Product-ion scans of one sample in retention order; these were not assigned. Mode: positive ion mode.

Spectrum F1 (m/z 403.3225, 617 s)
401.2650 100, 331.2059 48, 401.3047 47, 233.1168 46, 147.0056 44,
167.0680 44, 247.1297 44, 212.9078 43, 317.2335 43, 344.2530 43,
240.8499 42, 243.1255 42, 251.0814 41, 320.2333 41

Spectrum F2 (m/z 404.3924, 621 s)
402.2372 100, 402.3990 88, 325.1500 67, 333.1262 65, 115.0762 63,
255.1603 63, 251.0913 61, 327.1248 61, 191.0730 59, 333.1734 59,
209.1524 57, 348.2520 57, 235.0936 56, 284.2704 56

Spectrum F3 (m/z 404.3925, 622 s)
402.4114 100, 345.2334 63, 251.0958 37, 177.0826 32, 160.0488 31,
249.0805 31, 271.1488 31, 288.7109 31, 180.0748 30, 267.1962 30,
219.1392 29, 332.2264 29, 357.2095 29, 193.0870 28

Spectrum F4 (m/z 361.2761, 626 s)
158.9655 100, 158.9626 89, 359.2019 86, 361.2761 61, 209.0977 56,
317.2208 52, 293.1747 50, 345.2144 49, 359.2513 49, 162.9700 45,
147.1120 44, 303.1846 43, 120.0491 42, 193.0894 42

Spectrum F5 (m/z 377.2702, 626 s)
375.2435 100, 375.2906 86, 121.1047 43, 126.0874 39, 357.2020 38,
106.9486 37, 159.1886 37, 317.1508 36, 261.1498 35, 108.0444 34,
142.9392 33, 179.1036 33, 317.1995 33, 237.1016 32

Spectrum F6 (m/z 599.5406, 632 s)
597.4835 100, 597.5198 80, 558.5582 56, 492.5541 47, 226.9518 46,
261.0752 40, 597.3999 39, 415.3588 39, 596.4194 38, 539.4513 37,
337.2831 37, 286.3043 35, 564.3574 33, 356.4117 32

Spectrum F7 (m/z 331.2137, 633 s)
124.0460 100, 329.2423 87, 175.0351 82, 195.0935 77, 167.1398 75,
165.1226 70, 273.1324 68, 123.0394 65, 107.0492 62, 209.1316 62,
329.1871 62, 240.2568 60, 292.1863 58, 169.0312 57

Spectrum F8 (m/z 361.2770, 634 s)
361.2771 100, 158.9676 68, 124.0903 47, 104.9917 44, 142.0858 43,
156.9136 43, 55.0828 42, 305.1739 40, 218.1140 39, 301.1056 38,
304.2046 38, 299.1299 37, 331.2026 35, 168.9795 33

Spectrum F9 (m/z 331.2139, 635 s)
256.1902 100, 108.0790 89, 275.1157 88, 221.0718 82, 202.8045 77,
329.2036 77, 286.2085 75, 312.2230 75, 293.0846 67, 124.1233 65,
149.1387 65, 240.1427 65, 244.1685 65, 283.1593 61

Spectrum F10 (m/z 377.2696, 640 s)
375.2432 100, 233.0863 35, 377.2654 35, 359.2015 27, 123.0423 26,
278.1985 26, 248.1569 26, 359.1752 25, 95.0854 25, 359.2371 25,
263.1675 24, 265.1787 23, 375.7206 23, 125.0212 23

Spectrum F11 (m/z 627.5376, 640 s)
627.5340 100, 625.5120 34, 625.3875 34, 353.1615 23, 625.4499 23,
226.9527 22, 305.2473 21, 625.3396 21, 624.4433 21, 520.5760 18,
625.3587 18, 293.6923 17, 158.9648 17, 531.4333 16

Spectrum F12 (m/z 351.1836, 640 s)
349.1822 100, 332.1853 77, 132.1042 56, 251.1223 54, 284.2941 49,
123.0402 48, 293.1819 48, 313.1777 47, 349.2488 47, 171.0298 46,
291.1635 46, 237.1096 45, 269.2978 45, 112.1096 44

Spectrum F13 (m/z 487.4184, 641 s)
487.4115 100, 485.3663 45, 485.2871 25, 216.9216 23, 337.1632 23,
428.3486 21, 485.3379 20, 348.2979 19, 277.1828 18, 331.2687 18,
83.9944 18, 179.1089 18, 213.0098 17, 300.3300 16

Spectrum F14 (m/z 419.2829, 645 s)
417.2867 100, 417.2325 70, 402.3033 68, 293.1759 58, 104.9911 57,
199.0330 51, 247.1606 49, 209.1316 48, 219.0204 47, 258.2239 46,
253.1447 45, 357.1558 44, 366.0535 44, 315.1848 43

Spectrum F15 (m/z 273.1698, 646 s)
258.1053 100, 171.1101 98, 164.1044 86, 107.0864 81, 237.9054 77,
198.1185 74, 182.1012 68, 204.1077 68, 155.1855 65, 171.0632 65,
120.0879 54

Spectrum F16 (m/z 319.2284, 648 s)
123.0394 100, 185.0976 94, 109.0954 86, 263.1604 86, 276.1570 82,
260.1208 80, 185.8891 78, 273.1357 78, 248.1660 71, 206.1261 67,
261.1215 67, 302.1461 65, 317.1861 65, 208.2087 63

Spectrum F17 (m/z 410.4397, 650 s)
408.4328 100, 158.1553 96, 181.0905 74, 161.0949 70, 408.2341 66,
193.0808 63, 173.1315 62, 237.1090 62, 255.1185 62, 186.1887 59,
277.1291 59, 103.0412 57, 137.0590 57, 321.3242 57

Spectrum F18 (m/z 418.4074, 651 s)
264.1681 100, 359.2095 98, 209.1216 97, 361.2696 97, 121.1021 87,
179.0737 84, 272.8397 82, 315.2694 80, 237.1387 79, 276.1305 77,
333.2812 77, 223.1010 75, 274.1662 75, 133.0574 74

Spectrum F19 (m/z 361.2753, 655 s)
158.9646 100, 359.2050 61, 359.2444 59, 223.1010 56, 226.9440 54,
187.2211 48, 90.9793 43, 195.1407 43, 315.1740 43, 305.1703 40,
294.1798 38, 179.1057 36, 144.0545 35, 217.1128 34

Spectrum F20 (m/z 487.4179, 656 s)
485.2890 100, 485.3474 100, 158.9637 89, 485.3916 84, 421.2159 81,
226.9467 77, 218.9172 66, 161.0668 65, 133.0666 53, 361.2446 52,
165.0876 51, 268.1066 51, 401.2128 51, 123.0421 50

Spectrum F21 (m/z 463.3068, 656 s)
463.3008 100, 461.2614 20, 461.3125 18, 237.1173 14, 461.3795 14,
443.3537 13, 405.2195 12, 319.1937 11, 374.3427 10, 461.3626 10,
373.1936 10, 173.0161 9, 199.0984 9, 360.2542 8

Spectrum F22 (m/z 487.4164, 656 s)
487.4094 100, 485.3976 37, 485.3607 33, 485.2959 32, 484.2870 26,
377.2523 20, 228.2616 18, 270.3076 18, 346.0532 18, 282.2797 18,
417.3134 18, 127.0162 17, 390.1732 17, 177.1215 17

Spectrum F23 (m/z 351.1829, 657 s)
349.1914 100, 289.1358 38, 291.1665 37, 351.1836 33, 242.1857 32,
95.0736 31, 283.1476 31, 303.1467 31, 349.1695 28, 179.1004 28,
184.9811 28, 249.1515 28, 121.0583 27, 194.1523 27

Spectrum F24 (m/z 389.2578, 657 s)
329.2114 100, 333.2065 89, 322.1809 80, 345.2395 77, 387.1701 76,
387.2387 75, 333.1815 70, 123.0374 66, 343.9427 65, 123.0775 57,
321.1690 57, 324.3709 55, 193.0945 54, 218.9469 54

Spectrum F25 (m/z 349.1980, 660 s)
347.2057 100, 293.8698 77, 133.1036 76, 165.0892 72, 347.1616 64,
225.1484 59, 293.1402 59, 179.0847 54, 213.0995 54, 162.1272 53,
207.0991 53, 166.0586 51, 291.2350 51, 213.0037 50

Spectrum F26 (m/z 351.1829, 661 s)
349.1834 100, 306.1694 42, 293.1314 40, 107.0472 38, 162.1043 38,
291.1937 38, 123.1146 37, 163.0713 37, 182.1097 37, 123.0440 35,
208.0998 35, 223.1637 34, 289.2241 34, 293.1945 34

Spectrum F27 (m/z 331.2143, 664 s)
241.2761 100, 121.1022 97, 229.1135 86, 259.1588 84, 274.1433 84,
184.1111 75, 272.2090 73, 169.0857 70, 119.0884 68, 161.0569 67,
329.1917 67, 243.1346 65, 147.1189 64, 275.1130 62

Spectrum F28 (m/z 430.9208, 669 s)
226.9519 100, 158.9641 76, 429.2963 32, 429.2577 21, 429.2152 15,
227.9526 14, 429.3273 14, 429.2065 12, 333.2064 12, 90.9860 9,
157.1586 9, 211.0912 9, 293.0999 9, 317.1786 9

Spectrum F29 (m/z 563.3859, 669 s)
226.9516 100, 560.4401 17, 561.3724 15, 123.0403 14, 561.4240 11,
284.2990 10, 158.9646 10, 222.0953 9, 137.1340 9, 125.1150 8,
561.2546 8, 251.1641 8, 237.1055 8, 561.6721 7

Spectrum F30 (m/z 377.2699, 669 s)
375.3251 100, 375.2493 67, 317.2175 63, 319.2245 50, 171.1240 47,
158.0632 45, 177.0852 45, 91.0594 44, 193.0769 43, 162.0694 42,
289.1674 41, 303.1722 41, 317.1829 39, 221.0791 38

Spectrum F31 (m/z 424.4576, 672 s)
181.0881 100, 228.2346 99, 339.3668 68, 243.1289 67, 123.0574 66,
200.1981 65, 302.2610 62, 309.1664 61, 253.1675 60, 364.2669 59,
102.0879 57, 153.8649 57, 365.1896 57, 168.1091 56

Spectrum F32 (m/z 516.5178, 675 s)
514.5305 100, 107.9655 57, 158.9614 48, 270.3143 37, 457.3005 29,
282.2330 27, 419.3556 27, 242.9298 26, 367.1893 25, 514.3080 25,
344.2526 25, 181.0448 24, 282.1026 24, 450.2529 24

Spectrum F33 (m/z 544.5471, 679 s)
541.4280 100, 226.9498 74, 542.2748 67, 541.3487 62, 203.0701 57,
391.2124 54, 541.3927 52, 333.2074 51, 457.5297 51, 543.0032 51,
343.1793 50, 485.3340 50, 541.4847 49, 158.9624 48

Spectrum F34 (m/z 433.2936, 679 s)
431.2613 100, 226.9491 29, 158.9625 26, 431.3434 22, 319.1861 22,
365.1864 22, 193.0864 20, 249.1488 16, 237.0779 16, 347.2679 15,
431.3051 15, 261.1140 15, 404.2792 15, 209.0772 15

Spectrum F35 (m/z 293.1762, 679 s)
160.1384 100, 205.0790 52, 161.1379 50, 219.0914 45, 172.1196 40,
291.2825 38, 135.0070 37, 124.1105 35, 245.1126 35, 197.0810 29,
138.0067 28, 158.9699 28, 147.1021 27, 90.9757 25

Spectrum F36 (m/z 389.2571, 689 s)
389.2523 100, 331.2007 8, 387.2280 7, 121.9629 7, 229.8503 7,
136.0751 6, 171.0409 6, 161.1006 6, 215.1244 5, 314.2084 5,
387.2995 5, 333.1743 5, 303.2281 5, 168.9493 5

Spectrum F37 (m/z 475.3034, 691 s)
473.2746 100, 475.2970 98, 473.3258 75, 473.3875 74, 271.1310 56,
56.9419 47, 432.4158 44, 196.0827 44, 415.3253 44, 173.1217 43,
265.1409 42, 221.1474 41, 230.1189 41, 256.0645 37

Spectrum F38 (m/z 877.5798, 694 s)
215.1250 100, 217.1041 29, 216.1251 16, 213.1098 13, 212.1180 12,
874.5015 6, 226.9574 6, 216.9223 5, 430.9084 5, 213.1465 5,
215.2053 5, 214.1176 5, 187.0771 4

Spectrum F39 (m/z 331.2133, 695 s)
331.2090 100, 193.0820 17, 275.1851 12, 170.9928 10, 182.0286 9,
285.1187 9, 133.9472 9, 227.7443 9, 227.0720 9, 264.1224 9,
277.1365 8, 329.1998 8, 177.1610 8, 193.1023 8

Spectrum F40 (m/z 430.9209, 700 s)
226.9512 100, 158.9630 54, 429.2959 30, 429.2478 19, 373.2424 13,
165.0521 8, 235.1318 8, 117.0972 8, 277.1837 7, 333.2818 7,
238.9632 7, 365.2624 7, 267.1563 7, 415.2293 7

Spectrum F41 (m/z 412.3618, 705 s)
412.3557 100, 122.0526 14, 337.1810 14, 410.4370 13, 255.1504 13,
221.1140 12, 137.0567 11, 180.0689 11, 106.0652 10, 189.0149 10,
121.0980 10, 190.1110 10, 115.0729 10, 282.3102 10

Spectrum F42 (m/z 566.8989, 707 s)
226.9505 100, 158.9636 38, 563.3738 27, 564.6030 21, 284.2955 19,
564.3754 19, 228.9516 16, 256.2653 16, 565.3679 14, 434.2603 12,
277.1747 12, 282.3107 12, 464.5197 12, 193.0805 11

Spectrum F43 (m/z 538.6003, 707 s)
538.5964 100, 284.2936 65, 536.5817 62, 256.2614 44, 536.3105 34,
535.3384 32, 268.3023 32, 282.3124 30, 283.3199 30, 257.2703 29,
285.3007 26, 497.2761 25, 254.2793 24, 535.2804 24

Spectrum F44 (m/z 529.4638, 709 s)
527.4106 100, 226.9525 89, 527.4442 87, 527.3207 82, 158.9597 75,
401.2931 74, 459.3061 68, 470.2605 67, 275.1625 63, 239.1291 56,
120.9818 55, 151.0312 55, 376.4034 55, 205.0417 54

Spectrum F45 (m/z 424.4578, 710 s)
172.1681 100, 123.0415 60, 110.0726 54, 158.9597 52, 405.3038 51,
311.1906 45, 103.0734 43, 383.3004 42, 270.1671 41, 291.0764 41,
335.1866 41, 163.0742 40, 193.0889 40, 291.2278 40

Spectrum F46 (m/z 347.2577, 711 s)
345.1831 100, 331.1846 95, 162.0561 92, 138.1352 85, 288.2364 75,
345.1432 75, 287.0887 74, 80.9417 72, 110.1060 70, 289.1393 70,
229.0984 67, 109.1017 64, 214.1145 62, 277.1801 62

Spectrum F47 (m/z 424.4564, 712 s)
424.4562 100, 172.1700 60, 186.1878 54, 219.1421 42, 237.1133 42,
314.3563 28, 137.0921 27, 295.1494 27, 256.2618 26, 123.0875 26,
200.2037 26, 203.2056 26, 189.0620 25, 421.3404 25

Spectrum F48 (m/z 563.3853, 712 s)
226.9525 100, 563.3773 76, 158.9616 38, 284.2940 17, 510.5471 13,
561.3570 12, 520.5814 11, 282.3179 11, 221.1232 11, 256.2603 11,
123.0391 10, 498.9970 9, 318.2200 8, 561.4907 8

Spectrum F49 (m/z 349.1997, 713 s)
347.2133 100, 123.0906 81, 347.1719 74, 237.1487 56, 237.1150 55,
222.1247 54, 133.0624 52, 347.1140 51, 133.1018 50, 347.1427 50,
206.0810 49, 217.1135 49, 290.1461 48, 171.0379 46

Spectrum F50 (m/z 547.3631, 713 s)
492.5528 100, 545.4545 92, 547.3556 72, 545.5093 53, 544.5049 53,
259.0281 42, 293.1610 39, 193.0821 37, 249.1146 36, 158.9657 34,
545.2708 34, 545.3151 33, 545.3621 32, 352.8069 31

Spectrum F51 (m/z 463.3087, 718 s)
461.2715 100, 461.3169 92, 123.0412 60, 405.2244 52, 405.2965 51,
377.1845 49, 415.2904 44, 419.2014 44, 181.0880 40, 329.2213 40,
375.2430 40, 277.1129 39, 119.0827 38, 249.8909 38

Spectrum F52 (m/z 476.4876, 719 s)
476.4819 100, 347.2249 29, 473.3207 24, 473.4004 23, 474.4056 21,
249.1144 18, 417.2923 17, 278.1490 17, 473.3639 16, 242.1336 16,
407.2582 15, 263.1572 13, 474.2392 13, 420.1964 13

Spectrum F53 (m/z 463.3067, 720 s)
461.2802 100, 461.3612 46, 307.1882 32, 445.2581 32, 349.2020 30,
389.2374 30, 460.3893 28, 158.9622 26, 320.1796 23, 141.0486 22,
361.2600 22, 123.1146 21, 374.2173 21, 109.1017 20

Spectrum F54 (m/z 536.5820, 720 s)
536.5810 100, 256.2647 55, 284.2933 44, 492.5485 42, 268.2950 42,
534.3170 35, 533.3386 33, 257.2698 30, 305.1690 29, 534.5944 23,
495.2516 22, 219.0646 22, 534.3622 22, 267.1170 21

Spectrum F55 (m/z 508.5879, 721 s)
508.5806 100, 506.3355 30, 254.2863 17, 505.3358 16, 464.5196 8,
505.5297 6, 286.3035 6, 446.4181 6, 506.4182 5, 447.2271 5,
219.1914 5, 465.5231 5, 492.5428 5, 136.0495 5

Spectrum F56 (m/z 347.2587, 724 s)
175.0773 100, 205.0987 98, 139.0677 85, 145.1004 79, 53.0372 77,
157.1506 77, 215.1175 77, 233.1043 74, 140.0741 72, 238.1145 66,
292.1660 66, 315.1106 64, 175.1089 62, 287.1257 62

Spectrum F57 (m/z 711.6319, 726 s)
607.3802 100, 242.9292 90, 709.4661 84, 709.6136 75, 113.0595 72,
122.0983 72, 532.3772 70, 158.9700 68, 181.0818 67, 419.1956 67,
242.2750 66, 370.4028 66, 456.3793 66, 291.1490 65

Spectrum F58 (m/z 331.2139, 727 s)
331.2103 100, 329.1873 16, 173.0587 14, 231.1373 12, 263.1254 11,
193.0841 11, 273.1466 10, 149.0498 10, 214.1179 10, 217.2018 10,
231.1101 10, 111.0797 9, 187.8789 9, 123.0356 8

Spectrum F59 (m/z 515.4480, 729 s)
515.4456 100, 513.3546 36, 513.4235 32, 429.3682 29, 513.4077 29,
158.9648 29, 413.3604 28, 512.5799 27, 277.1859 27, 333.2840 26,
242.9294 24, 499.3753 24, 456.4222 23, 156.2051 22

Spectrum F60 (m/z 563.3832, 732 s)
226.9503 100, 563.3755 100, 158.9640 36, 561.3599 31, 561.3206 24,
277.1007 20, 284.2919 15, 309.1227 11, 320.3329 11, 123.0395 10,
522.5647 10, 560.5715 9, 437.2061 9, 561.5209 9

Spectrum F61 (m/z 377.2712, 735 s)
375.2446 100, 83.0467 35, 321.1318 34, 249.1867 30, 359.1856 30,
235.0964 28, 107.9636 25, 120.0883 25, 185.0736 25, 197.0756 25,
319.1981 25, 317.2360 24, 134.0353 24, 173.0174 24

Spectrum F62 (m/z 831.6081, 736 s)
523.6035 100, 522.5971 99, 430.9175 78, 352.9016 72, 226.9514 68,
475.3335 58, 132.9843 54, 354.0227 54, 829.7063 54, 362.9301 53,
415.3595 53, 378.2251 51, 295.6983 50, 383.2154 49

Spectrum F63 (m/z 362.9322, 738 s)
361.2650 100, 158.9643 68, 361.2281 58, 303.1555 25, 361.1632 17,
226.9487 16, 249.1761 14, 361.1559 13, 223.0886 13, 303.1807 13,
237.0708 12, 90.9764 11, 361.3277 11, 251.0878 10

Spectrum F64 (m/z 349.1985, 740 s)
347.2007 100, 123.0404 52, 223.1279 44, 209.0828 42, 347.1374 41,
183.1316 40, 139.1124 38, 177.1216 38, 191.1055 38, 235.1387 38,
255.1215 38, 123.1146 36, 163.0686 36, 171.0375 36

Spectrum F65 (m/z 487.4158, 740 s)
487.4158 100, 485.3924 52, 485.3820 40, 485.2640 35, 219.1501 25,
201.0430 24, 179.1112 23, 371.1473 23, 391.2593 22, 216.9264 22,
443.3535 21, 84.9051 21, 123.0417 21, 196.0790 21

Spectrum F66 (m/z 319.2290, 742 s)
317.2003 100, 107.0529 49, 101.0602 41, 179.0625 38, 202.1329 38,
135.0826 37, 261.1448 34, 303.0763 34, 317.2292 34, 299.1633 30,
159.0418 29, 275.1581 28, 108.0436 27, 203.0990 26

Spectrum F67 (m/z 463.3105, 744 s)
461.3355 100, 461.2658 58, 263.1604 46, 333.2088 44, 125.0233 43,
393.2578 42, 314.3586 42, 443.3434 42, 335.1830 40, 361.2729 36,
460.4170 35, 123.0429 34, 365.1920 34, 460.3426 34

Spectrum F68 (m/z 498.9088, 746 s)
158.9655 100, 496.5472 80, 495.5647 53, 226.9523 48, 496.3265 31,
497.2591 22, 485.4102 22, 429.2669 21, 193.0798 21, 497.3393 21,
496.8407 20, 226.2519 19, 361.2734 19, 496.2784 18

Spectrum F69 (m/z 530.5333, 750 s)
527.4540 100, 527.4099 80, 528.5471 80, 277.1757 52, 123.0418 49,
248.1727 43, 319.2405 43, 471.3350 43, 218.9205 41, 195.0966 39,
528.8215 39, 527.3159 36, 290.0508 36, 471.2226 36

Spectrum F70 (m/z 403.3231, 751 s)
403.3178 100, 331.2031 33, 307.1525 28, 401.2610 26, 153.0511 25,
401.2227 24, 343.1682 24, 401.2938 22, 345.2449 21, 347.2539 20,
123.0430 18, 193.0753 18, 347.1765 18, 255.1631 18

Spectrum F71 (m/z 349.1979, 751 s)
347.1998 100, 121.0651 41, 91.0630 39, 303.1992 37, 132.9911 37,
150.0619 37, 193.0863 37, 237.1116 37, 245.1438 37, 277.1407 37,
217.1161 36, 104.8553 34, 177.0477 34, 233.1198 34

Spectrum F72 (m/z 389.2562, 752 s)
389.2508 100, 387.2292 11, 221.8549 8, 178.9875 7, 331.1965 7,
293.1712 6, 387.2823 6, 119.0068 6, 329.1754 6, 214.9196 6,
333.2049 5, 177.7849 5, 255.0268 5, 235.1332 5

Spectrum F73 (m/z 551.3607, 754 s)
551.3535 100, 549.3370 39, 493.5571 28, 492.5452 25, 464.5180 24,
282.3093 23, 508.5321 23, 381.1918 22, 548.6063 21, 377.2635 19,
548.3402 19, 548.3464 19, 307.1490 18, 548.4149 18

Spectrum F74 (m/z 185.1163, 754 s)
144.0787 100, 95.0893 49, 105.9587 44, 170.0707 37, 158.1003 36,
115.0516 27

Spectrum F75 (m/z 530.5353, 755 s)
527.4126 100, 471.2247 40, 126.0980 36, 528.5293 35, 469.3021 34,
469.4074 34, 226.9499 33, 471.3026 33, 527.4424 32, 158.9680 31,
293.1339 30, 527.3546 29, 185.0676 28, 361.1768 28

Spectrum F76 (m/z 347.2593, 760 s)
236.0608 100, 273.1603 100, 329.1659 98, 345.1815 94, 137.0842 81,
223.1245 81, 289.2064 80, 245.0558 76, 291.0710 74, 292.1586 72,
123.0790 70, 261.1454 70, 108.0873 69, 261.1840 69

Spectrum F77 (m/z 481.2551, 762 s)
479.2854 100, 481.2620 87, 137.0542 38, 181.0856 36, 123.0417 31,
177.0887 26, 291.1666 26, 105.0447 25, 123.0792 24, 413.2964 24,
226.2574 24, 265.1104 23, 125.1056 22, 191.0229 22

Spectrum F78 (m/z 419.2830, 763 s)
417.2545 100, 193.0943 49, 417.2995 47, 401.3068 43, 359.2530 39,
207.0925 38, 261.1408 38, 221.0510 33, 221.9188 32, 209.0764 30,
293.1437 28, 247.1005 27, 351.3000 27, 382.8279 26

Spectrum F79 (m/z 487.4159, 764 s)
487.4095 100, 485.3894 66, 345.2013 38, 485.3272 37, 429.2221 32,
429.3293 30, 291.2235 28, 485.2521 27, 441.3344 26, 183.0662 25,
216.9235 25, 442.3845 23, 158.9592 23, 148.1341 22

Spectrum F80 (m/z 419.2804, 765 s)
419.2744 100, 417.2938 29, 417.2469 20, 401.3028 18, 355.2173 17,
417.1775 17, 349.1888 16, 252.1860 16, 117.1444 13, 266.1548 13,
321.1468 13, 359.2517 13, 219.1009 12, 361.1547 12

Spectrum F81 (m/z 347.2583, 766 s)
345.2013 100, 291.1560 96, 123.1215 76, 139.1386 72, 203.0267 63,
147.0034 60, 277.1114 59, 232.1367 57, 227.0612 55, 152.0410 49,
215.1210 49, 225.0502 49, 252.0510 49, 259.1307 48

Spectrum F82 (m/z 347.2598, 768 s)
345.1562 100, 280.1240 71, 206.0892 70, 257.1539 68, 190.1604 65,
345.2840 62, 171.1157 61, 303.1571 60, 195.1021 57, 274.1831 57,
165.0470 56, 249.2210 56, 86.1032 55, 277.1439 55

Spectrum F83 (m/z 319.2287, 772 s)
262.1510 100, 233.2205 94, 317.1995 94, 251.1228 85, 317.1640 85,
201.8458 83, 300.2197 83, 263.1607 77, 231.1280 74, 180.0718 72,
261.1434 72, 275.1699 70, 291.1776 55, 181.0533 51

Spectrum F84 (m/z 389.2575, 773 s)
387.2359 100, 178.9857 84, 331.1894 51, 331.2640 45, 167.0630 42,
192.1390 41, 165.0497 40, 235.1334 40, 257.9527 39, 360.3306 39,
149.0312 39, 253.1452 39, 173.0531 38, 221.1082 38

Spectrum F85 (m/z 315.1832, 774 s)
315.1827 100, 165.0548 62, 218.1880 59, 123.1170 51, 137.1011 50,
295.0482 47, 207.1307 45, 185.1656 40, 208.1115 33, 301.1719 29,
107.0844 23, 215.1646 15, 95.0893 13

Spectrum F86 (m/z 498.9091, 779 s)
158.9631 100, 226.9530 63, 439.3867 17, 497.3517 15, 496.5648 14,
254.2906 13, 268.2609 13, 268.3004 13, 241.0914 12, 441.2913 12,
135.0050 11, 495.5714 11, 315.1435 11, 368.2286 11

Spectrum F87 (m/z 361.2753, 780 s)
158.9642 100, 217.1108 68, 159.1158 62, 358.7612 62, 303.1877 56,
359.2086 55, 227.0241 51, 135.0697 49, 271.1372 49, 191.0649 48,
359.2357 48, 305.2064 47, 229.8560 46, 291.1167 46

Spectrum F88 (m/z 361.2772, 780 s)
158.9628 100, 203.0520 32, 359.3754 28, 190.0316 28, 323.1895 28,
111.0816 25, 289.1703 25, 195.0968 24, 317.1956 24, 314.2003 22,
140.0531 22, 345.2140 22, 90.9776 21, 165.0855 21

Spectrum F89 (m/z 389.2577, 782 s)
373.2328 100, 287.1633 89, 289.1769 89, 387.2365 71, 296.8286 68,
370.7108 68, 313.1920 63, 297.0961 61, 105.9546 60, 148.9838 59,
230.0759 59, 279.1656 59, 371.2168 56, 374.1715 56

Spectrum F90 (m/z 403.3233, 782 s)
158.9674 100, 401.2944 100, 345.1605 73, 124.0174 72, 207.1478 72,
401.2234 72, 343.2332 71, 191.0689 66, 401.2573 65, 125.1281 62,
205.1161 62, 199.0053 61, 123.0394 59, 313.2097 59

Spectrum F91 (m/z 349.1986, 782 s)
347.2022 100, 123.1123 51, 273.1296 50, 121.0849 48, 306.1906 46,
148.1105 45, 137.1010 44, 233.1077 44, 181.0504 43, 291.2350 43,
226.1740 42, 289.1639 42, 213.0115 39, 287.1633 37

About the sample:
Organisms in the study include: Acropora, Porites
Instrument: maXis
Extract: 70% methanol
Setting: Malden island
Method: maXis qTOF positive mode
Transect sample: D
Material: coral or algae tissue disc
Dataset: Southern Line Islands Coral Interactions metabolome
